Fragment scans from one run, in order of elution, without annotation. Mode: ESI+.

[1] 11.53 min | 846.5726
846.575 / 999; 787.595 / 75; 842.900 / 59; 827.560 / 57; 844.605 / 51

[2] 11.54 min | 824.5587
824.561 / 999; 277.218 / 44; 757.473 / 38; 669.409 / 35; 713.447 / 28; 758.477 / 27
226.954 / 25; 233.190 / 22; 801.513 / 20; 451.232 / 20; 822.069 / 19; 87.046 / 16
495.251 / 16; 822.579 / 16

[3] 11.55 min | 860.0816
860.081 / 999; 824.561 / 136; 825.063 / 122; 857.600 / 74; 856.919 / 68; 857.250 / 53
801.503 / 50; 845.529 / 50

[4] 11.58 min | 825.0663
825.065 / 999; 757.469 / 39; 277.215 / 38; 758.469 / 31; 233.189 / 30

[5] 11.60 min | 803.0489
803.050 / 999; 801.496 / 229; 669.420 / 26; 233.186 / 18; 226.952 / 17; 800.574 / 17
714.450 / 15; 277.212 / 15; 625.389 / 15; 801.395 / 14; 800.070 / 13; 801.287 / 13
757.471 / 12; 670.417 / 11

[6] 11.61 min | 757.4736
757.469 / 999; 643.526 / 31

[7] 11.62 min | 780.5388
780.535 / 999; 713.442 / 64; 669.422 / 41; 778.055 / 22; 233.189 / 19; 670.414 / 18
277.218 / 17; 625.397 / 17; 714.451 / 16; 643.517 / 16; 778.854 / 14; 778.554 / 14
581.373 / 13; 626.393 / 13

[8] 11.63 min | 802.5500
802.547 / 999; 277.215 / 47; 757.466 / 24; 798.542 / 20

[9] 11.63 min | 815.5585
815.555 / 999; 781.039 / 56; 780.538 / 52; 758.478 / 23; 813.219 / 23; 713.442 / 21
277.211 / 21; 89.061 / 20; 781.540 / 19; 233.186 / 18; 813.573 / 18; 714.446 / 18
625.392 / 15; 757.468 / 15

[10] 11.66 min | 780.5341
780.535 / 999; 713.447 / 41; 643.526 / 38; 277.219 / 32; 757.472 / 24; 669.417 / 24
778.860 / 20; 625.392 / 19; 778.044 / 19; 714.448 / 16; 778.556 / 15; 233.191 / 13
581.367 / 12; 644.524 / 12

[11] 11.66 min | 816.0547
816.057 / 999; 780.542 / 84; 781.037 / 67; 781.533 / 38; 814.090 / 33; 813.573 / 31
812.899 / 28; 670.409 / 26; 363.181 / 22; 277.218 / 22; 537.336 / 20

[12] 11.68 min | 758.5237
758.521 / 999; 669.420 / 40; 713.448 / 20; 625.390 / 17; 363.174 / 15; 233.191 / 15
755.523 / 14; 756.548 / 13; 756.042 / 12; 626.394 / 12; 581.370 / 11; 165.092 / 11
583.393 / 11; 670.420 / 11

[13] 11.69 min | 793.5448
793.543 / 999; 713.445 / 52; 669.419 / 30; 758.482 / 30; 758.518 / 29; 277.218 / 21
757.474 / 18; 625.391 / 18; 714.454 / 17; 759.028 / 15; 407.199 / 14; 233.191 / 14
791.581 / 13; 626.395 / 12

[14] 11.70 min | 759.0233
759.025 / 999; 757.471 / 409; 625.390 / 29; 669.419 / 28; 277.219 / 24; 233.190 / 22
713.447 / 17; 670.427 / 15; 714.443 / 14; 581.363 / 14; 451.230 / 14; 582.370 / 13
537.341 / 9; 626.399 / 9

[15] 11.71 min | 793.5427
793.543 / 999; 713.440 / 60; 759.019 / 54; 758.511 / 49; 757.467 / 38; 643.524 / 36
669.424 / 20; 277.213 / 19; 147.081 / 18; 714.447 / 18; 791.571 / 17; 760.032 / 17
670.427 / 17; 790.530 / 16

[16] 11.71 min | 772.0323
772.032 / 999; 643.528 / 56; 669.414 / 54; 713.447 / 46; 644.524 / 41; 233.192 / 38
277.215 / 28; 625.392 / 26; 769.553 / 23; 581.370 / 21; 460.275 / 19; 670.417 / 18
714.443 / 17; 705.579 / 16

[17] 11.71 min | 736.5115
736.509 / 999; 669.426 / 94; 625.389 / 49; 670.423 / 32; 713.454 / 31; 495.258 / 27
626.395 / 26

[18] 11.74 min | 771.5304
771.530 / 999; 713.449 / 43; 233.188 / 23; 737.010 / 22; 495.266 / 20; 669.422 / 20
581.366 / 17; 757.470 / 16; 451.229 / 15; 625.388 / 15; 737.519 / 15; 643.531 / 14
714.438 / 13; 147.082 / 12

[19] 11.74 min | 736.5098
736.509 / 999; 669.427 / 56; 625.393 / 39; 277.218 / 27; 233.192 / 24; 581.372 / 24
626.389 / 22; 670.416 / 14; 713.441 / 12; 234.194 / 10; 537.343 / 10; 714.445 / 9
407.206 / 9; 495.254 / 9

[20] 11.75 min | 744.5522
744.551 / 999; 460.280 / 215; 461.282 / 65; 669.409 / 24; 625.394 / 23; 581.360 / 13
462.294 / 12

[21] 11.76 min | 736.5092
736.508 / 999; 669.418 / 45; 625.390 / 30; 581.365 / 27; 233.188 / 25; 713.451 / 21
670.423 / 20; 407.206 / 12; 277.222 / 12; 537.341 / 10; 234.196 / 10; 451.235 / 8
734.536 / 8; 303.230 / 8

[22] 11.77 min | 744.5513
744.552 / 999; 460.282 / 223; 461.283 / 84; 669.420 / 32; 233.190 / 25; 625.391 / 22
670.424 / 22; 581.354 / 17; 582.375 / 14

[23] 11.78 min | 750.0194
750.018 / 999; 669.417 / 78; 746.557 / 39; 233.191 / 36; 625.392 / 34; 581.367 / 34
713.448 / 28; 626.398 / 24; 277.218 / 23; 670.431 / 23; 582.366 / 20; 747.550 / 13
451.236 / 13; 121.065 / 12

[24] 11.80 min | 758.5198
758.515 / 999; 755.471 / 58; 625.395 / 50

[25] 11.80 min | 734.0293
670.422 / 999; 493.316 / 749; 233.190 / 699; 277.219 / 699; 537.336 / 695; 669.424 / 618
226.951 / 540; 714.451 / 509; 581.368 / 454; 713.441 / 400; 730.841 / 372; 625.389 / 345

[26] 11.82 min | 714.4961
714.497 / 999; 669.425 / 36; 625.391 / 34; 537.344 / 29; 581.366 / 27; 643.524 / 17
582.363 / 17; 277.217 / 15; 233.191 / 14; 626.390 / 13; 259.203 / 10; 321.242 / 10
495.261 / 9; 234.189 / 9

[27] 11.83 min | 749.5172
749.517 / 999; 714.491 / 39; 746.553 / 37; 165.093 / 32; 715.503 / 28; 715.007 / 28
669.413 / 26; 625.390 / 24; 670.426 / 23; 747.567 / 22; 323.213 / 21; 581.367 / 18
537.345 / 16; 713.438 / 15

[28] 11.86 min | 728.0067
728.005 / 999; 625.398 / 55; 685.442 / 38; 669.421 / 32; 233.189 / 31; 626.396 / 29
582.369 / 29; 686.448 / 23; 581.367 / 20; 277.215 / 18; 407.205 / 16; 226.952 / 16
537.341 / 16; 278.223 / 14

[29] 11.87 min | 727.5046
727.503 / 999; 685.440 / 71; 669.414 / 34; 625.396 / 31; 537.337 / 25; 670.412 / 18
725.004 / 17; 582.363 / 16; 713.448 / 16; 277.213 / 15; 626.385 / 15; 686.440 / 14
724.686 / 14; 724.732 / 14

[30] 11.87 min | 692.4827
692.484 / 999; 625.391 / 78; 581.364 / 25; 463.359 / 17; 277.216 / 15; 537.336 / 15
582.369 / 15; 133.088 / 14; 626.393 / 13; 669.409 / 13; 538.344 / 13; 158.967 / 13
233.190 / 12

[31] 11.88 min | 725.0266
625.390 / 999; 685.434 / 999; 669.416 / 527; 713.444 / 527; 692.991 / 448; 451.232 / 444
721.995 / 433; 670.429 / 429; 233.191 / 405; 686.448 / 389; 537.338 / 366; 581.364 / 366
722.473 / 362; 722.599 / 358

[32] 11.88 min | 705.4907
705.488 / 999; 625.388 / 64; 702.982 / 56; 233.188 / 55; 702.719 / 50; 581.372 / 46
277.214 / 45; 357.065 / 41; 226.954 / 40; 493.321 / 31; 121.064 / 31

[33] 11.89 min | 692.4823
692.482 / 999; 625.393 / 46; 581.373 / 37; 233.187 / 27; 537.340 / 25; 582.369 / 14
623.509 / 13; 626.389 / 12; 451.228 / 11; 463.356 / 11; 158.964 / 9

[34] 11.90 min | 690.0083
581.359 / 999; 625.395 / 877; 277.216 / 794; 669.415 / 589; 233.188 / 546; 451.228 / 481
686.660 / 453; 537.341 / 442; 687.446 / 410; 463.352 / 388; 538.339 / 377; 407.204 / 295

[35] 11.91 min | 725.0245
669.421 / 999; 685.436 / 989; 713.448 / 973; 692.986 / 747; 537.328 / 716; 686.436 / 711
277.218 / 644; 722.585 / 598; 722.485 / 587; 714.450 / 556; 404.266 / 525; 693.489 / 427

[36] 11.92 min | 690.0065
625.393 / 999; 493.313 / 748; 581.370 / 546; 626.398 / 519; 669.419 / 433; 277.214 / 429
226.953 / 319; 233.189 / 309; 327.225 / 275; 538.351 / 275; 216.921 / 268; 686.426 / 268

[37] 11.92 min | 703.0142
625.402 / 999; 626.400 / 761; 355.069 / 745; 537.337 / 588; 669.420 / 512; 277.218 / 487
581.367 / 463; 493.321 / 383

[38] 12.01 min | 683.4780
683.481 / 999; 216.924 / 58; 625.389 / 58; 327.227 / 56; 537.339 / 54; 581.364 / 27
226.952 / 27

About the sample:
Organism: Homo sapiens
Instrument: maXis
Study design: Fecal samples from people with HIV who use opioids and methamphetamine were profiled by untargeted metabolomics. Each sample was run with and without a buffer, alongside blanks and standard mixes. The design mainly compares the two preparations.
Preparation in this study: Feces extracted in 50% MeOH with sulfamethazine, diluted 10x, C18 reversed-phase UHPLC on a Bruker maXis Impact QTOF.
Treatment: with buffer
Method: C18 RP-UHPLC, Bruker maXis Impact
Extract: 50% methanol
Material: feces
Clinical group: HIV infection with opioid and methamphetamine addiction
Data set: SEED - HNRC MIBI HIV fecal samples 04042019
